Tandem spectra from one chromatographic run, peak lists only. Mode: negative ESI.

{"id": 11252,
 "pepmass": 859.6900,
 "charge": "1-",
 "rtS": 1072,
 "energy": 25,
 "mz_values": [273.9453,301.9006,617.5881,799.6711],
 "intensity_values": [0.34,0.76,0.33,1.00]}

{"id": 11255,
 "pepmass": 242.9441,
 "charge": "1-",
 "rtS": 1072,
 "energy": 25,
 "mz_values": [146.9607,174.9558],
 "intensity_values": [0.28,1.00]}

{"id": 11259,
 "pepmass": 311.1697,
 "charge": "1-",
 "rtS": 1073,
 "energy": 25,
 "mz_values": [146.9604,174.9558,311.1696],
 "intensity_values": [0.08,1.00,0.61]}

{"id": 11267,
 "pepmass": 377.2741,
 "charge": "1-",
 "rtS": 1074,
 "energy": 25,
 "mz_values": [140.0250,250.2937,287.8268,302.8404],
 "intensity_values": [1.00,0.87,0.99,1.00]}

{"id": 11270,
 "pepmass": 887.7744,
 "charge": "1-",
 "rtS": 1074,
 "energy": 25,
 "mz_values": [99.4695,125.5476,152.6688,209.6942,217.3602,865.8538],
 "intensity_values": [0.85,0.73,0.73,0.76,1.00,0.86]}

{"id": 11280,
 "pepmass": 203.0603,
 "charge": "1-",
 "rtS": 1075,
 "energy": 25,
 "mz_values": [114.9381,118.9659,156.9992,158.9964,160.8923,161.0130,203.0603],
 "intensity_values": [0.16,0.09,0.06,0.05,0.09,1.00,0.25]}

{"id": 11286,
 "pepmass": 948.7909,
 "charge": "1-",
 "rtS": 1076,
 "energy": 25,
 "mz_values": [115.0888,129.1695,217.8484,483.8139],
 "intensity_values": [0.64,0.59,1.00,0.69]}

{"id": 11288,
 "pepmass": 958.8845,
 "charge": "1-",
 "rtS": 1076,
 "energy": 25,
 "mz_values": [170.1062,281.2493,283.2661,295.1798,337.7335,671.5438,719.0921,824.3552],
 "intensity_values": [0.37,0.97,1.00,0.45,0.40,0.47,0.43,0.43]}

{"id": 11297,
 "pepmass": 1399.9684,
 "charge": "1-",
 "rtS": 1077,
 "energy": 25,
 "mz_values": [78.9583,152.9957,170.7967,253.2179,264.8328,281.2463,821.3463,1257.2552],
 "intensity_values": [0.41,0.82,0.45,1.00,0.45,0.87,0.45,0.52]}

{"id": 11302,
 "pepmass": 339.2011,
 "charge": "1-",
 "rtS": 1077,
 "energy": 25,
 "mz_values": [134.9763,202.9652,221.1501,275.0981,337.1490,339.2011],
 "intensity_values": [0.03,0.02,0.02,0.02,0.02,1.00]}

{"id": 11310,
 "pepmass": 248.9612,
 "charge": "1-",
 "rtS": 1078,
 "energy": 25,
 "mz_values": [112.9849],
 "intensity_values": [1.00]}

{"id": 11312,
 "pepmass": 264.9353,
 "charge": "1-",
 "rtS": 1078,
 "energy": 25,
 "mz_values": [96.9594,112.9848,215.2324,222.7549],
 "intensity_values": [0.12,1.00,0.11,0.08]}

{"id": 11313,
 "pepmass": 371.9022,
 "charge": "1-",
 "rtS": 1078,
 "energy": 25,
 "mz_values": [75.4921,88.3501,138.3305,235.9258,301.7621,303.1409,312.4287],
 "intensity_values": [0.24,0.24,0.25,1.00,0.23,0.25,0.23]}

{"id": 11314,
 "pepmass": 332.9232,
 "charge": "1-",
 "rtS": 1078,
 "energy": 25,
 "mz_values": [112.9848,191.0171,265.1490,331.3374],
 "intensity_values": [1.00,0.07,0.08,0.07]}

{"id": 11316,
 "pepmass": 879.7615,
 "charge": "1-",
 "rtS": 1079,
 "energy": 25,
 "mz_values": [136.8751,318.0898,379.8935,412.0862,874.2208],
 "intensity_values": [0.79,0.84,0.87,1.00,0.90]}

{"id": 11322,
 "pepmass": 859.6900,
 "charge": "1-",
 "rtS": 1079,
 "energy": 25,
 "mz_values": [96.0918,112.5666,135.1919,168.0436,217.2967,799.6664],
 "intensity_values": [0.14,0.16,0.14,0.15,0.15,1.00]}

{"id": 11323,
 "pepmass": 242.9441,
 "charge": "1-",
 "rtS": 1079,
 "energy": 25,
 "mz_values": [146.9608,174.9559],
 "intensity_values": [0.26,1.00]}

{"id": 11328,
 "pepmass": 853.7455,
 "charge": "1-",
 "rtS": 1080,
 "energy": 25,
 "mz_values": [125.8554,134.0066,194.9213,197.1038,301.9043,318.1862,471.0362,537.2006,563.2455,673.8153],
 "intensity_values": [0.59,0.63,0.73,0.54,1.00,0.58,0.62,0.65,0.69,0.61]}

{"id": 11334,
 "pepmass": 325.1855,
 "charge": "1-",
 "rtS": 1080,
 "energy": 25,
 "mz_values": [144.9034,216.0068,301.6890,325.1856],
 "intensity_values": [0.01,0.02,0.01,1.00]}

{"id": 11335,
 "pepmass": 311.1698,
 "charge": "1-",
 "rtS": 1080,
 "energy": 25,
 "mz_values": [146.9606,174.9559,311.1696],
 "intensity_values": [0.09,1.00,0.89]}

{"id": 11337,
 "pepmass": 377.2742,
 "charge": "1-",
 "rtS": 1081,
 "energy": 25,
 "mz_values": [96.5303,104.9527,112.2502,278.9884],
 "intensity_values": [0.85,1.00,0.80,0.89]}

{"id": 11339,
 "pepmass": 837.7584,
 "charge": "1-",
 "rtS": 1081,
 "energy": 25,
 "mz_values": [94.4993,137.4471,301.9017,586.1834],
 "intensity_values": [0.27,0.31,1.00,0.34]}

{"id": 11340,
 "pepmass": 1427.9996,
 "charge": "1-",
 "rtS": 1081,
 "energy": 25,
 "mz_values": [78.9582,152.9955,253.2183,281.2477,395.9704,417.2459,590.1297,651.8219,673.2888,908.0616],
 "intensity_values": [0.40,0.58,0.49,1.00,0.21,0.32,0.20,0.23,0.24,0.28]}

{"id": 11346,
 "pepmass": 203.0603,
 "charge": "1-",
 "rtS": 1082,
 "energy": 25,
 "mz_values": [114.9379,118.9658,156.9990,158.9971,160.8925,161.0129,203.0603],
 "intensity_values": [0.20,0.09,0.07,0.06,0.12,1.00,0.30]}

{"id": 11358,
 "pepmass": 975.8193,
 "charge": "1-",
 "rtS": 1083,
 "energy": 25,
 "mz_values": [76.9447,216.2249,601.1544,679.6535],
 "intensity_values": [0.77,0.90,1.00,0.81]}

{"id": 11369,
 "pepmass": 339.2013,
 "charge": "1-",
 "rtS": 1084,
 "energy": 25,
 "mz_values": [157.9638,158.9289,202.9644,203.9351,215.8253,215.8460,339.2011],
 "intensity_values": [0.02,0.02,0.03,0.04,0.03,0.02,1.00]}

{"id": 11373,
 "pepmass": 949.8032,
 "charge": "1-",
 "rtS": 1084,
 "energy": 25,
 "mz_values": [81.5715,146.6697,161.3900,216.1181,234.8652,238.5710,238.6017],
 "intensity_values": [0.56,0.75,0.51,1.00,0.55,0.50,0.60]}

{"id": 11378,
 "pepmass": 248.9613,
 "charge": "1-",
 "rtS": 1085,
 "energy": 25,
 "mz_values": [112.9849],
 "intensity_values": [1.00]}

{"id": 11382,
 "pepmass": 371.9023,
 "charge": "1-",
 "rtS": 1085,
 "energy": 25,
 "mz_values": [78.6192,208.4546,235.9270,317.0623],
 "intensity_values": [0.25,0.28,1.00,0.26]}

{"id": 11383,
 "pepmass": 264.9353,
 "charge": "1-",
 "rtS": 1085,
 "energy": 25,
 "mz_values": [89.9502,96.9589,112.9849],
 "intensity_values": [0.07,0.15,1.00]}

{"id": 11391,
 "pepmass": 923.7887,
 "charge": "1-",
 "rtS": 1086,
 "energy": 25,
 "mz_values": [102.0886,115.8885,176.8318,462.5205,548.0027,553.0159],
 "intensity_values": [0.75,0.88,0.82,0.78,1.00,0.83]}

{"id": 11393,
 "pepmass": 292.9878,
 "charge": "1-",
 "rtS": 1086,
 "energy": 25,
 "mz_values": [89.0233,102.9207,157.0112,214.9301,221.1552,236.1054],
 "intensity_values": [0.44,0.08,0.42,0.15,0.79,1.00]}

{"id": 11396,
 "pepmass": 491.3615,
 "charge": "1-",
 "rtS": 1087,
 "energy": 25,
 "mz_values": [86.5366,131.9311,217.8545,266.5847],
 "intensity_values": [0.80,0.77,1.00,0.92]}

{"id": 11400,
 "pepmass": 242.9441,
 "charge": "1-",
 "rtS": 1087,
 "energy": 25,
 "mz_values": [146.9608,174.9559],
 "intensity_values": [0.24,1.00]}

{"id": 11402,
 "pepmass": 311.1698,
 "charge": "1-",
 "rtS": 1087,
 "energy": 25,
 "mz_values": [146.9607,174.9558,214.0397,311.1694],
 "intensity_values": [0.09,1.00,0.04,0.85]}

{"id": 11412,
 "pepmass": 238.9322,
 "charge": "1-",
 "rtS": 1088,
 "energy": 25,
 "mz_values": [102.9561,111.0081,112.9850,215.1703,223.0280],
 "intensity_values": [1.00,0.05,0.12,0.06,0.06]}

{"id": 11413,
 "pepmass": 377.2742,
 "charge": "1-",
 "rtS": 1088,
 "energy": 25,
 "mz_values": [76.1539,104.9528,139.6194,216.2931,216.3144,259.0483],
 "intensity_values": [0.57,0.68,0.58,1.00,0.68,0.60]}

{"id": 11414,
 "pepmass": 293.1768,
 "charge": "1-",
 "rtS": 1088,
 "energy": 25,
 "mz_values": [89.0234,157.0112,202.1590,220.1467,221.1549,236.1054,293.1790],
 "intensity_values": [0.75,0.72,0.10,0.24,0.89,1.00,0.56]}

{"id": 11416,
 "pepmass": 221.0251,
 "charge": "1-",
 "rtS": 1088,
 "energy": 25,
 "mz_values": [133.0445,177.0343,221.0255],
 "intensity_values": [0.18,0.96,1.00]}

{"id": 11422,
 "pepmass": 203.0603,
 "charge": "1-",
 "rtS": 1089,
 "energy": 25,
 "mz_values": [114.9380,118.9656,156.9995,158.9969,160.8923,161.0131,201.0444,203.0611],
 "intensity_values": [0.25,0.12,0.07,0.06,0.12,1.00,0.05,0.33]}

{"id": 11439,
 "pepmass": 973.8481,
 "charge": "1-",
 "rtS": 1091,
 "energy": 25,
 "mz_values": [465.2039,532.2204,725.3495,733.9239,869.4717,884.9168],
 "intensity_values": [0.95,0.93,0.97,1.00,0.88,0.90]}

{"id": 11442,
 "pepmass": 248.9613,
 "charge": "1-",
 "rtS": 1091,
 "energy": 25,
 "mz_values": [112.9849],
 "intensity_values": [1.00]}

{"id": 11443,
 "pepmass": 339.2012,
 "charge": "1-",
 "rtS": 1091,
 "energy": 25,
 "mz_values": [206.9486,216.8219,339.2011],
 "intensity_values": [0.02,0.03,1.00]}

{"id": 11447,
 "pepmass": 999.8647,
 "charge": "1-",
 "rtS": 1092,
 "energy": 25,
 "mz_values": [77.0042,216.1117,230.8699,647.2063],
 "intensity_values": [0.51,1.00,0.58,0.54]}

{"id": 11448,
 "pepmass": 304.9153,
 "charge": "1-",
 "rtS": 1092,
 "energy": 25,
 "mz_values": [82.3594,103.5567,146.9611,170.2661,174.9563,175.5285,204.7614,215.4607,275.6712],
 "intensity_values": [0.07,0.08,0.14,0.07,1.00,0.08,0.07,0.09,0.07]}

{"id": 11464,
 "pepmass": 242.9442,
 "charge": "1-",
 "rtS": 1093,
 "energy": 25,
 "mz_values": [146.9607,174.9559],
 "intensity_values": [0.23,1.00]}

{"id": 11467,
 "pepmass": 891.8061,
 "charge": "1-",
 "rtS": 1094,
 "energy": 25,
 "mz_values": [209.0549,215.8030,528.1871,642.8938],
 "intensity_values": [0.54,1.00,0.61,0.53]}

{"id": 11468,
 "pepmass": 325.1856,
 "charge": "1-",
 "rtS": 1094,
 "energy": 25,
 "mz_values": [104.9530,144.9024,146.8427,152.0767,184.0210,189.0078,216.8242,262.1900,313.2983,325.1855],
 "intensity_values": [0.01,0.02,0.01,0.01,0.01,0.02,0.02,0.01,0.01,1.00]}

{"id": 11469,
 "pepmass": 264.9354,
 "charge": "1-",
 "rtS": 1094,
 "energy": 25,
 "mz_values": [76.4423,99.4740,112.9849,119.9777,131.4417,134.7109],
 "intensity_values": [0.05,0.07,1.00,0.06,0.05,0.06]}

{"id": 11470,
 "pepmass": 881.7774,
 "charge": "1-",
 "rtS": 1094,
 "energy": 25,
 "mz_values": [76.8278,138.2030,170.1464,215.1832,666.9833],
 "intensity_values": [0.48,0.44,0.46,1.00,0.50]}

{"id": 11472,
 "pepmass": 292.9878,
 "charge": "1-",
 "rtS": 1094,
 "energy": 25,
 "mz_values": [89.0234,112.9857,157.0113,220.1466,221.1554,222.8655,236.1057],
 "intensity_values": [0.46,0.08,0.56,0.15,0.84,0.07,1.00]}

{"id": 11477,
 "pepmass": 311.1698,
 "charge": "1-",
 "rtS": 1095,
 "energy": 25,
 "mz_values": [146.9606,174.9559,311.1696],
 "intensity_values": [0.09,1.00,0.99]}

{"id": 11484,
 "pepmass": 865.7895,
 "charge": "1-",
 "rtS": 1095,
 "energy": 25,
 "mz_values": [240.9531,343.9673,355.2923,414.8548],
 "intensity_values": [0.91,0.93,0.91,1.00]}

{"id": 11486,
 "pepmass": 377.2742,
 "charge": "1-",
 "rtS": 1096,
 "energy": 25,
 "mz_values": [104.9530,180.9769],
 "intensity_values": [1.00,0.56]}

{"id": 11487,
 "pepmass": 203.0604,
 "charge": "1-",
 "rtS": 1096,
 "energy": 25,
 "mz_values": [114.9382,116.9385,118.9654,156.9988,158.9971,160.8923,161.0129,203.0607],
 "intensity_values": [0.22,0.04,0.09,0.10,0.06,0.15,1.00,0.27]}

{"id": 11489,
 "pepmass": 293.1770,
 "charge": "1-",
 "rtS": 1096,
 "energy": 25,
 "mz_values": [89.0235,112.9849,139.0101,157.0115,220.1474,221.1549,236.1058,293.1792],
 "intensity_values": [0.38,0.08,0.06,0.66,0.14,0.74,1.00,0.55]}

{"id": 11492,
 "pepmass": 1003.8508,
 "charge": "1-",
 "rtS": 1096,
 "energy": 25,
 "mz_values": [142.9908,301.8990,437.3436,515.6570],
 "intensity_values": [0.34,1.00,0.38,0.40]}

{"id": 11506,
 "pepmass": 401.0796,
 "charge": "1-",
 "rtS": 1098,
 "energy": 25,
 "mz_values": [112.1249,112.9847,114.9765,180.9718,331.1107,357.0903],
 "intensity_values": [0.19,1.00,0.22,0.21,0.65,0.27]}

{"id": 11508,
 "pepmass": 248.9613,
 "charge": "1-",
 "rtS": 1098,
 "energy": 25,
 "mz_values": [112.9849],
 "intensity_values": [1.00]}

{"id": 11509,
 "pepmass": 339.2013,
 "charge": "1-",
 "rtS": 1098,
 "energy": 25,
 "mz_values": [113.0509,151.1848,152.1053,203.9347,216.8245,339.2011],
 "intensity_values": [0.02,0.02,0.02,0.02,0.02,1.00]}

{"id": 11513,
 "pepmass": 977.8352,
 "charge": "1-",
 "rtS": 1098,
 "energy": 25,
 "mz_values": [109.9898,203.6768,216.2359],
 "intensity_values": [0.45,0.46,1.00]}

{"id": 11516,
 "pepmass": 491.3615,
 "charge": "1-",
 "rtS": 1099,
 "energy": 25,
 "mz_values": [175.0780,208.8590,314.3938],
 "intensity_values": [0.93,1.00,0.92]}

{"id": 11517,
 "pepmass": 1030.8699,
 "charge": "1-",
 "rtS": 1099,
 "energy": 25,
 "mz_values": [89.9523,105.1277,111.0448,615.8357,643.0833,678.9726],
 "intensity_values": [0.98,0.90,0.90,0.97,1.00,0.97]}

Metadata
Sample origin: Homo sapiens
Instrument: ABI Sciex 6600 TripleTOF
Preparation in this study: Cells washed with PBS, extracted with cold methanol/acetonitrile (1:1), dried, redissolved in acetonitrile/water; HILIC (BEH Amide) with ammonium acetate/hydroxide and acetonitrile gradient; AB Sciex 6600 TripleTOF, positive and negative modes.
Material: Cultured cells
Genotype: circLARP2 knockout
Strain: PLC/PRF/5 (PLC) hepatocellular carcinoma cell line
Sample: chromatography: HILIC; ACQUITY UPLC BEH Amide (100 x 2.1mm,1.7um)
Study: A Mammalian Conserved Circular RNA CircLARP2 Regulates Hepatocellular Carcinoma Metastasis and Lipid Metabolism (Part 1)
